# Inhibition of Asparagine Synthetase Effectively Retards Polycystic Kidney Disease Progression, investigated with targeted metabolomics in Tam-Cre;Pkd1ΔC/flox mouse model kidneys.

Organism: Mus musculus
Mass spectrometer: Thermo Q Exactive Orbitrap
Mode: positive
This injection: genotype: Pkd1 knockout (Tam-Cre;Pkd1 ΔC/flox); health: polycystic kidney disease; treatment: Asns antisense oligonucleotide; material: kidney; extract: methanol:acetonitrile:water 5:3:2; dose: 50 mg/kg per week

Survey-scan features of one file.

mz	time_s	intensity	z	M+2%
152.082	143	1.2e5	-	-
190.109	143	1.1e5	-	-
631.065	143	9.0e4	-	-
189.113	143	8.1e4	-	-
119.014	143	7.6e4	-	-
126.066	143	6.8e4	-	-
471.332	143	9.5e5	1	-
421.234	143	7.9e5	1	-
509.288	143	7.6e5	1	-
138.103	143	2.5e5	-	-
672.122	143	1.8e5	-	-
221.154	143	1.6e5	-	-
72.081	143	1.3e5	-	-
90.055	143	9.5e4	-	-
111.075	143	9.0e4	-	-
470.348	144	1.2e6	1	-
427.305	144	1.2e6	1	-
514.374	144	6.5e5	1	-
202.109	144	3.4e5	-	-
174.090	144	2.3e5	-	-
445.120	144	2.2e5	-	-
160.074	144	2.0e5	-	-
657.447	144	1.6e5	3	-
197.103	144	1.1e5	-	-
385.346	144	1.0e5	-	-
178.134	144	8.8e4	-	-
67.042	144	8.4e4	-	-
180.096	144	7.9e4	-	-
465.261	144	6.1e5	1	-
613.086	144	1.6e5	3	-
615.073	144	1.5e5	3	-
111.522	144	1.1e5	-	-
628.430	144	1.1e5	-	-
109.522	144	7.8e4	-	-
112.063	144	5.8e4	-	-
398.363	144	5.7e4	-	-
426.322	144	1.3e6	1	-
384.311	144	7.5e5	-	-
382.295	144	6.8e5	1	-
227.128	144	4.2e5	-	-
377.209	144	2.2e5	-	-
598.746	144	2.1e5	-	-
271.154	144	1.8e5	-	-
90.008	144	7.4e4	-	-
96.068	144	2.3e5	-	-
96.056	144	1.9e5	-	-
109.076	144	1.8e5	-	-
107.061	144	1.5e5	-	-
125.107	144	1.4e5	-	-
68.049	144	1.2e5	-	-
328.385	144	1.1e5	-	-
661.913	144	9.4e4	-	-
533.367	144	9.0e4	-	-
599.080	144	7.8e4	-	-
139.098	144	7.6e4	-	-
507.867	144	7.4e4	-	-
97.076	145	1.2e6	-	-
87.092	145	1.1e6	-	-
123.079	145	8.4e5	-	-
101.071	145	8.0e5	-	-
128.118	145	7.5e5	-	-
126.103	145	7.4e5	-	-
74.060	145	5.1e5	-	-
95.061	145	5.0e5	-	-
112.087	145	4.6e5	-	-
136.087	145	3.2e5	-	-
151.098	145	2.8e5	-	-
100.063	145	2.6e5	-	-
129.066	145	2.3e5	-	-
288.199	145	2.1e5	-	-
583.736	145	1.8e5	-	-
138.066	145	1.6e5	-	-
570.712	145	1.3e5	3	-
148.087	145	1.3e5	-	-
101.108	145	1.2e5	-	-
115.087	145	1.2e5	-	-
154.097	145	1.1e5	-	-
584.404	145	8.7e4	-	-
505.891	145	7.6e4	-	-
156.077	145	6.6e4	-	-
279.159	145	9.0e5	1	-
149.023	145	3.0e5	-	-
639.398	145	1.6e5	2	-
600.063	145	1.4e5	3	-
585.388	145	1.1e5	3	-
641.876	145	9.8e4	-	-
541.361	145	7.9e4	3	-
205.086	145	7.8e4	-	-
617.384	145	2.2e5	2	-
569.060	145	1.6e5	3	-
619.863	145	1.1e5	-	-
524.361	145	1.1e5	-	-
554.385	145	1.1e5	3	-
556.037	145	1.0e5	3	-
595.371	146	2.1e5	2	-
258.243	146	7.2e4	-	-
505.390	146	6.9e4	-	-
822.562	146	6.4e4	-	-
177.164	146	3.3e5	-	-
195.174	146	2.0e5	-	-
